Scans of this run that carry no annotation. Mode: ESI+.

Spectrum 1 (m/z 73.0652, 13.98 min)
73.0654 ... 100
65.7799 ... 9
56.4329 ... 9
55.0549 ... 19

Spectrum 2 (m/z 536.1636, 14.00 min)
415.0385 ... 4
359.0277 ... 12
344.9751 ... 23
341.0178 ... 4
300.0631 ... 14
299.0611 ... 100
282.0527 ... 5
281.0499 ... 37
239.0944 ... 5
223.0637 ... 4
221.0838 ... 4
167.0549 ... 26
149.0444 ... 42
91.0577 ... 11
73.0475 ... 18

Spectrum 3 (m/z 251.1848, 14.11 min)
231.9867 ... 8
229.9114 ... 8
168.0179 ... 9
149.0230 ... 100
141.9893 ... 8
101.0595 ... 10
98.9844 ... 12
59.0497 ... 42

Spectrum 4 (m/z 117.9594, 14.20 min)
100.1121 ... 73
91.0542 ... 64
76.9336 ... 100
75.0263 ... 80
72.0812 ... 55
59.0496 ... 61
58.0658 ... 82

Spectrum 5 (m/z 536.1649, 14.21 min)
415.0372 ... 12
359.0242 ... 12
350.3640 ... 8
344.9760 ... 14
300.0624 ... 9
299.0609 ... 100
281.0509 ... 63
216.2462 ... 8
167.0556 ... 32
149.0448 ... 66
123.1333 ... 7
96.0875 ... 6
73.0475 ... 17
66.0579 ... 5

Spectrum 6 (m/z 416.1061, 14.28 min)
272.1305 ... 12
252.9349 ... 4
249.1151 ... 6
231.1044 ... 15
211.9306 ... 53
210.9340 ... 6
193.9200 ... 20
172.9770 ... 12
154.9667 ... 17
131.9742 ... 6
113.9637 ... 100
112.9671 ... 10

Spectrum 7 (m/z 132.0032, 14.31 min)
117.9596 ... 38
116.9730 ... 4
115.9641 ... 94
113.9637 ... 19
100.0144 ... 4
98.9617 ... 7
98.0075 ... 21
97.0098 ... 51
90.9481 ... 5
89.0023 ... 41
88.0046 ... 100
78.9994 ... 7
73.0653 ... 4
72.9377 ... 20

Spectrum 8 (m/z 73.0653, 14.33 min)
73.0653 ... 100
66.1200 ... 13
61.5832 ... 13
58.0615 ... 13
56.0502 ... 15
55.0548 ... 68
53.9176 ... 12
50.6391 ... 12

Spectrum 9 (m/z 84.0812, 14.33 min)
84.0813 ... 100
67.0551 ... 13
67.0171 ... 15
66.0077 ... 11
56.0502 ... 20
55.0745 ... 9

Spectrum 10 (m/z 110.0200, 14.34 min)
97.0098 ... 6
96.0096 ... 13
90.9480 ... 8
88.0046 ... 12
87.0044 ... 100
77.9992 ... 9
72.9376 ... 24

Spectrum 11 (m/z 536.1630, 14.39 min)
359.0246 ... 7
347.3394 ... 6
344.9748 ... 25
300.0594 ... 8
299.0615 ... 100
281.0497 ... 41
221.0825 ... 6
167.0557 ... 21
149.0446 ... 48
113.9371 ... 6
91.0576 ... 7
89.0605 ... 4
73.0474 ... 22
66.0213 ... 4
52.0255 ... 4

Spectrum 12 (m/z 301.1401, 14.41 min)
301.1414 ... 9
255.8810 ... 8
254.8881 ... 50
237.9088 ... 9
237.8774 ... 4
236.8773 ... 100
226.8935 ... 18
224.8988 ... 22
219.8978 ... 8
218.8665 ... 37
208.8822 ... 43
206.8876 ... 42
190.8722 ... 8
113.9637 ... 15
90.0268 ... 5
64.0751 ... 3

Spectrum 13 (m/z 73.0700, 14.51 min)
55.0549 ... 100
51.9046 ... 18
50.0923 ... 19

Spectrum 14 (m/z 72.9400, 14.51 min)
59.2997 ... 57
55.0549 ... 100

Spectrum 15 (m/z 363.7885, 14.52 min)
279.1593 ... 30
279.0316 ... 40
266.9589 ... 8
264.8716 ... 20
219.8752 ... 11
205.0862 ... 12
201.8638 ... 55
199.1678 ... 6
177.0546 ... 38
159.9692 ... 7
149.0229 ... 100
141.9585 ... 25
141.1137 ... 8
134.1784 ... 5
113.9636 ... 9
88.0761 ... 5
80.0527 ... 4
75.9690 ... 4
65.0546 ... 5

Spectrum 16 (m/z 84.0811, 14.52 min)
84.0812 ... 100
72.9196 ... 11
67.0547 ... 12
67.0171 ... 21
56.0501 ... 14

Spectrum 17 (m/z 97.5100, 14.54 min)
96.0097 ... 13
92.8984 ... 10
90.9479 ... 22
87.0043 ... 87
86.0069 ... 17
79.0547 ... 9
72.9376 ... 100
70.9424 ... 10
55.9352 ... 7

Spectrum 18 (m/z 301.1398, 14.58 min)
301.1412 ... 14
255.8820 ... 4
254.8878 ... 47
245.0762 ... 5
237.9079 ... 13
237.8754 ... 5
236.9004 ... 5
236.8773 ... 100
226.8940 ... 17
224.8973 ... 11
219.8980 ... 6
218.8668 ... 32
217.9876 ... 4
208.8826 ... 41
206.8871 ... 31
190.8730 ... 4
190.8149 ... 4
148.8156 ... 4
113.9635 ... 8

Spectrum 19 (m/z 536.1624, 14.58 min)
455.7497 ... 6
415.0375 ... 10
344.9768 ... 6
300.0619 ... 18
299.0604 ... 100
281.0497 ... 46
221.0847 ... 5
179.8481 ... 4
167.0553 ... 23
162.0904 ... 4
149.0446 ... 43
128.8355 ... 4
91.0575 ... 5
73.0474 ... 18
63.0570 ... 4

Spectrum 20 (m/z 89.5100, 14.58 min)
72.0813 ... 30
72.0449 ... 100
61.0290 ... 10
50.0103 ... 4

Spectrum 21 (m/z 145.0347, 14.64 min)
126.9720 ... 19
122.0191 ... 100
121.9662 ... 12
113.9637 ... 4
104.0089 ... 30
103.9557 ... 21
100.1123 ... 23
85.9458 ... 11
81.0702 ... 4
78.9974 ... 4
67.9354 ... 4
62.9296 ... 3

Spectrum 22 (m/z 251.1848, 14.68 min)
228.9217 ... 3
212.9506 ... 4
205.0158 ... 4
194.9402 ... 20
177.0543 ... 4
162.0990 ... 3
149.0229 ... 100
137.9635 ... 3
130.9657 ... 3
120.0570 ... 10
113.9634 ... 3
101.0598 ... 3
98.9845 ... 9
81.0701 ... 3
59.0498 ... 28

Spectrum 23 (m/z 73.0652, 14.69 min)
73.0653 ... 100
70.2129 ... 7
55.0549 ... 50

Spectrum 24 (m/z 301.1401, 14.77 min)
301.1391 ... 15
288.0587 ... 6
255.8821 ... 8
254.8882 ... 28
236.8770 ... 100
226.8928 ... 10
224.8982 ... 9
218.8678 ... 25
216.0441 ... 6
208.8815 ... 45
206.8869 ... 24
136.1173 ... 7
113.9416 ... 9
81.0872 ... 6
72.9246 ... 6

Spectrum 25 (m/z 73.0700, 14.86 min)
66.7315 ... 8
66.2153 ... 9
63.8986 ... 8
59.3003 ... 7
57.8390 ... 7
56.6306 ... 7
56.0501 ... 11
55.0549 ... 100

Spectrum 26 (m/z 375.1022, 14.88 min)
306.8510 ... 7
288.8413 ... 10
253.8824 ... 9
236.8773 ... 11
231.1043 ... 10
211.9312 ... 30
193.9216 ... 7
113.9637 ... 100
113.9358 ... 9
64.0101 ... 5
56.9145 ... 5

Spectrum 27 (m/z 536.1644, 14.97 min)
455.7511 ... 10
359.0248 ... 13
344.9749 ... 26
305.2969 ... 8
300.0620 ... 9
299.0604 ... 100
281.0518 ... 38
276.2576 ... 7
247.7374 ... 7
239.0972 ... 10
167.0559 ... 15
166.1999 ... 7
149.0441 ... 60
94.0284 ... 6
73.0473 ... 16

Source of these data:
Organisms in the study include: Bacteria, Fungi
Instrument: Q Exactive Plus
Study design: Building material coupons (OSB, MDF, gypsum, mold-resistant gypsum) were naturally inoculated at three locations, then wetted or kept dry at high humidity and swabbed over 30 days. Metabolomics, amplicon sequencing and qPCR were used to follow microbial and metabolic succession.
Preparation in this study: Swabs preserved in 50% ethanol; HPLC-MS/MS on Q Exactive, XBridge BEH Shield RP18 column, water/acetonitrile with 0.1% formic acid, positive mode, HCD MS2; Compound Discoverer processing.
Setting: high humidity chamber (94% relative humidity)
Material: building material coupon swab
Dataset: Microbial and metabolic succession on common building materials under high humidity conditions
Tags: metabolomics, built environment
